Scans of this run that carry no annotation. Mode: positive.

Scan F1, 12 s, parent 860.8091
<127.037, 4>
<138.054, 6>
<145.047, 4>
<162.074, 3>
<163.058, 12>
<168.065, 4>
<191.068, 4>
<200.039, 3>
<204.086, 17>
<365.103, 4>
<366.135, 4>
<367.136, 3>
<429.093, 6>
<527.155, 17>
<528.161, 4>
<543.131, 3>
<568.180, 5>
<689.209, 100>
<690.214, 27>
<691.214, 9>
<705.186, 16>
<706.189, 7>
<707.186, 4>
<711.196, 10>
<712.189, 3>
<857.286, 4>
<857.792, 4>
<858.288, 4>

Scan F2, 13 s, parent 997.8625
<147.111, 3>
<163.059, 4>
<175.117, 4>
<204.086, 5>
<347.073, 2>
<365.105, 7>
<381.078, 5>
<439.144, 7>
<455.122, 4>
<527.159, 41>
<528.162, 6>
<529.166, 3>
<543.132, 14>
<544.124, 4>
<545.133, 3>
<689.209, 100>
<690.217, 31>
<691.215, 11>
<705.185, 38>
<706.191, 10>
<707.184, 9>
<711.191, 4>
<727.171, 4>
<733.172, 2>
<851.267, 5>
<867.250, 2>
<874.246, 2>
<903.190, 3>

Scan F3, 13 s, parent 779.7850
<112.894, 7>
<242.926, 4>
<280.091, 4>
<365.105, 15>
<366.113, 4>
<379.122, 7>
<381.080, 4>
<429.098, 10>
<439.139, 13>
<447.072, 4>
<451.076, 4>
<511.083, 4>
<527.157, 100>
<528.162, 23>
<529.161, 8>
<543.130, 35>
<544.133, 5>
<545.135, 6>
<549.138, 7>
<689.213, 58>
<690.218, 22>
<691.218, 10>
<692.223, 4>
<705.183, 38>
<706.190, 11>
<707.179, 6>
<708.197, 4>
<711.192, 7>

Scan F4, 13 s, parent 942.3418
<112.894, 3>
<122.923, 3>
<190.912, 3>
<207.049, 4>
<274.872, 4>
<280.086, 4>
<365.104, 16>
<366.108, 5>
<381.076, 8>
<439.141, 17>
<489.111, 3>
<527.157, 100>
<528.160, 24>
<529.163, 8>
<543.134, 52>
<544.132, 11>
<545.138, 9>
<571.123, 3>
<689.210, 97>
<690.213, 22>
<691.215, 9>
<705.188, 54>
<706.187, 14>
<707.181, 8>
<711.186, 5>
<727.159, 7>
<743.145, 7>
<867.246, 3>

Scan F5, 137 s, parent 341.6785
<86.095, 24>
<110.070, 100>
<122.069, 11>
<136.074, 4>
<138.066, 4>
<150.067, 3>
<155.093, 3>
<156.077, 4>
<159.074, 9>
<166.061, 10>
<176.078, 4>
<178.049, 11>
<179.091, 4>
<181.047, 3>
<187.105, 4>
<207.085, 5>
<212.092, 4>
<221.103, 10>
<249.097, 9>
<252.111, 4>
<253.092, 8>
<267.107, 9>
<270.118, 5>
<288.113, 5>
<289.092, 6>
<306.118, 8>
<307.123, 4>
<324.129, 14>

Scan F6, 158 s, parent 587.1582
<70.063, 4>
<110.069, 4>
<127.037, 4>
<136.073, 6>
<141.053, 7>
<173.127, 4>
<181.048, 5>
<185.039, 4>
<201.122, 5>
<213.086, 5>
<215.137, 9>
<227.049, 3>
<230.111, 12>
<272.159, 5>
<301.127, 6>
<317.084, 4>
<322.153, 3>
<329.084, 13>
<399.124, 15>
<443.114, 6>
<455.104, 4>
<461.124, 51>
<462.129, 11>
<525.160, 8>
<527.138, 4>
<558.019, 3>
<585.368, 4>
<587.156, 100>

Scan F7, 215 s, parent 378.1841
<86.096, 5>
<110.070, 71>
<111.071, 5>
<115.053, 6>
<117.056, 4>
<130.063, 22>
<132.079, 44>
<133.083, 6>
<142.066, 13>
<144.079, 13>
<159.090, 100>
<160.092, 11>
<167.089, 6>
<170.059, 72>
<171.061, 10>
<175.034, 4>
<181.047, 4>
<182.055, 5>
<189.074, 4>
<195.086, 5>
<224.113, 6>
<234.101, 6>
<252.107, 15>
<253.103, 4>
<256.107, 4>
<262.093, 4>
<301.153, 6>
<365.171, 11>

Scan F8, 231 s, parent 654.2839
<85.027, 11>
<97.026, 14>
<115.038, 9>
<127.038, 26>
<145.048, 34>
<187.144, 16>
<201.006, 10>
<214.094, 11>
<231.018, 12>
<261.030, 13>
<277.120, 14>
<279.050, 11>
<291.037, 9>
<363.062, 24>
<395.211, 16>
<395.710, 10>
<404.718, 11>
<421.344, 9>
<423.081, 77>
<424.080, 17>
<439.351, 11>
<441.091, 25>
<497.082, 100>
<498.083, 19>
<523.128, 12>
<534.224, 18>
<557.100, 27>
<654.286, 36>

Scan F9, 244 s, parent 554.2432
<121.026, 1>
<126.020, 1>
<128.018, 1>
<129.101, 1>
<141.017, 1>
<148.002, 2>
<173.133, 1>
<184.070, 1>
<187.145, 1>
<337.249, 1>
<338.261, 1>
<375.220, 1>
<411.257, 1>
<462.271, 1>
<480.278, 1>
<494.172, 1>
<500.215, 4>
<501.212, 1>
<518.224, 6>
<519.230, 2>
<520.229, 1>
<536.237, 29>
<537.236, 9>
<538.240, 3>
<539.242, 2>
<540.226, 1>
<545.242, 1>
<554.245, 100>

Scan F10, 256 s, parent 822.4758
<120.078, 12>
<185.090, 8>
<215.137, 100>
<216.142, 11>
<233.163, 47>
<234.167, 7>
<235.106, 11>
<261.158, 89>
<262.161, 17>
<302.171, 30>
<303.170, 12>
<330.179, 10>
<348.190, 24>
<364.163, 7>
<374.243, 42>
<375.247, 11>
<431.230, 7>
<449.239, 8>
<461.273, 8>
<477.251, 7>
<493.318, 8>
<495.259, 14>
<521.313, 13>
<580.349, 10>
<590.332, 7>
<608.343, 32>
<609.346, 13>
<822.475, 13>

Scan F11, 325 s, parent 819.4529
<217.131, 2>
<245.128, 2>
<269.062, 2>
<299.074, 1>
<343.064, 1>
<361.075, 15>
<362.072, 3>
<363.078, 1>
<481.359, 1>
<819.451, 100>

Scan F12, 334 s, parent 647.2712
<115.037, 3>
<187.083, 3>
<190.084, 7>
<205.094, 5>
<207.110, 4>
<255.113, 10>
<271.106, 4>
<273.122, 3>
<285.119, 3>
<286.130, 4>
<299.138, 100>
<300.142, 23>
<301.119, 8>
<313.154, 3>
<317.112, 3>
<326.124, 4>
<327.134, 13>
<328.137, 4>
<329.150, 4>
<347.160, 3>
<383.162, 3>
<413.166, 3>
<441.164, 13>
<442.166, 5>
<443.179, 17>
<444.182, 4>
<515.225, 3>
<647.270, 41>

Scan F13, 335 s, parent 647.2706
<86.096, 6>
<110.069, 5>
<120.079, 7>
<129.102, 5>
<149.129, 4>
<157.133, 7>
<189.101, 4>
<190.084, 4>
<205.095, 5>
<255.113, 6>
<257.125, 5>
<283.107, 4>
<286.134, 5>
<287.140, 7>
<299.138, 100>
<300.142, 18>
<301.118, 8>
<313.153, 13>
<314.158, 8>
<317.116, 4>
<327.135, 16>
<441.163, 16>
<442.168, 8>
<443.180, 10>
<444.189, 4>
<475.343, 5>
<644.391, 5>
<647.270, 29>

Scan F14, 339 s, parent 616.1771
<142.938, 7>
<151.074, 24>
<175.075, 9>
<185.128, 7>
<189.088, 7>
<191.103, 9>
<199.022, 14>
<217.081, 6>
<289.941, 7>
<290.925, 9>
<331.951, 14>
<333.950, 6>
<393.973, 14>
<439.318, 79>
<440.320, 20>
<441.277, 7>
<443.342, 7>
<445.343, 7>
<455.988, 19>
<475.986, 13>
<477.980, 9>
<481.330, 9>
<540.005, 45>
<557.161, 32>
<558.013, 12>
<558.170, 30>
<614.171, 15>
<616.177, 100>

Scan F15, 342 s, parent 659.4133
<156.080, 2>
<425.291, 2>
<437.193, 13>
<438.198, 2>
<481.287, 2>
<482.323, 2>
<521.144, 2>
<616.173, 2>
<657.305, 2>
<657.396, 2>
<659.413, 100>

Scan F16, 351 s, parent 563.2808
<123.044, 7>
<137.093, 5>
<142.934, 19>
<165.089, 19>
<185.132, 9>
<199.018, 21>
<387.248, 100>
<388.254, 26>
<389.291, 5>
<561.337, 7>
<563.276, 7>

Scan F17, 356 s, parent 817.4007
<99.004, 2>
<126.999, 1>
<181.010, 2>
<185.004, 1>
<199.020, 3>
<201.162, 1>
<203.015, 19>
<203.177, 1>
<205.194, 2>
<217.029, 1>
<241.031, 5>
<359.019, 1>
<361.037, 100>
<362.040, 12>
<363.043, 3>
<377.033, 3>
<379.046, 5>
<395.011, 2>
<413.024, 1>
<655.384, 1>
<697.393, 2>
<698.397, 1>
<815.384, 12>
<817.400, 75>

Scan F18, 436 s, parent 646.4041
<104.105, 3>
<199.019, 12>
<469.364, 100>
<470.365, 32>
<471.372, 6>
<644.016, 4>
<646.402, 6>

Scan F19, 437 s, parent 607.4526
<165.091, 4>
<184.068, 2>
<199.019, 2>
<200.952, 5>
<293.209, 4>
<337.234, 34>
<338.237, 11>
<425.395, 5>
<426.403, 2>
<605.427, 2>
<607.456, 100>

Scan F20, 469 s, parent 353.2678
<86.095, 7>
<124.998, 26>
<184.071, 100>
<185.073, 11>
<186.076, 5>
<264.267, 79>
<265.272, 20>

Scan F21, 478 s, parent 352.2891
<82.063, 2>
<86.096, 6>
<93.070, 1>
<96.080, 3>
<98.980, 1>
<124.998, 22>
<166.061, 2>
<184.071, 100>
<185.075, 5>
<264.267, 48>
<265.272, 13>
<266.271, 2>

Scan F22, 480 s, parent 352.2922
<82.065, 4>
<85.100, 3>
<86.094, 7>
<95.084, 3>
<98.983, 5>
<99.060, 2>
<124.998, 24>
<166.062, 3>
<184.071, 100>
<185.073, 5>
<230.135, 2>
<264.267, 64>
<265.271, 17>
<266.278, 3>

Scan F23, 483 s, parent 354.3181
<82.064, 3>
<86.095, 9>
<87.099, 3>
<95.083, 3>
<98.983, 4>
<124.999, 20>
<166.060, 4>
<184.071, 100>
<185.075, 9>
<256.263, 5>
<264.267, 75>
<265.271, 16>
<266.279, 3>

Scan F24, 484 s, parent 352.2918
<82.064, 4>
<86.095, 8>
<98.984, 3>
<124.999, 16>
<166.060, 2>
<184.071, 100>
<185.075, 3>
<186.078, 2>
<256.264, 6>
<264.268, 70>
<265.271, 18>
<293.134, 2>

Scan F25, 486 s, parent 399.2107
<86.095, 7>
<156.137, 15>
<184.071, 43>
<243.067, 10>
<244.080, 4>
<293.150, 5>
<311.290, 7>
<399.210, 100>

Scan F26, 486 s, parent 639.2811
<264.267, 6>
<283.263, 4>
<311.290, 2>
<465.230, 3>
<478.230, 2>
<479.248, 7>
<480.252, 4>
<493.260, 10>
<494.262, 4>
<503.241, 3>
<520.247, 3>
<523.238, 4>
<524.239, 3>
<525.257, 3>
<537.252, 7>
<538.256, 6>
<547.232, 8>
<548.236, 8>
<551.264, 17>
<552.274, 100>
<553.277, 37>
<554.282, 8>
<565.240, 3>
<579.255, 13>
<580.268, 6>
<607.257, 9>
<608.263, 2>
<639.282, 48>

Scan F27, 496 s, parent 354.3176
<82.062, 4>
<86.095, 15>
<98.982, 4>
<124.998, 20>
<148.086, 5>
<166.062, 8>
<184.072, 100>
<185.078, 4>
<264.266, 48>
<265.268, 17>
<266.270, 4>

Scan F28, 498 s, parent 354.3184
<86.094, 8>
<109.099, 6>
<124.997, 20>
<148.085, 5>
<166.062, 9>
<184.072, 100>
<230.136, 10>
<264.266, 79>
<265.272, 9>

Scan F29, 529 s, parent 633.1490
<184.886, 3>
<223.062, 5>
<264.268, 4>
<266.995, 2>
<283.260, 2>
<311.295, 2>
<329.243, 6>
<357.066, 3>
<575.448, 2>
<631.489, 3>
<633.151, 100>

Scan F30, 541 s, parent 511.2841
<128.954, 4>
<138.052, 5>
<142.936, 100>
<144.929, 4>
<184.889, 10>
<228.229, 11>
<256.262, 45>
<257.266, 15>
<283.262, 48>
<284.268, 6>
<311.288, 4>
<508.543, 6>
<508.585, 4>
<511.279, 4>

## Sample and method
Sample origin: Mus musculus
Acquired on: maXis
Sex: female
Extract: 50% methanol
Method: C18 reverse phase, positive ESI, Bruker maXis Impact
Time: day 0
Health: healthy
Material: feces
Treatment: Salmonella infection
Project: SEED - Mouse Fecal Samples
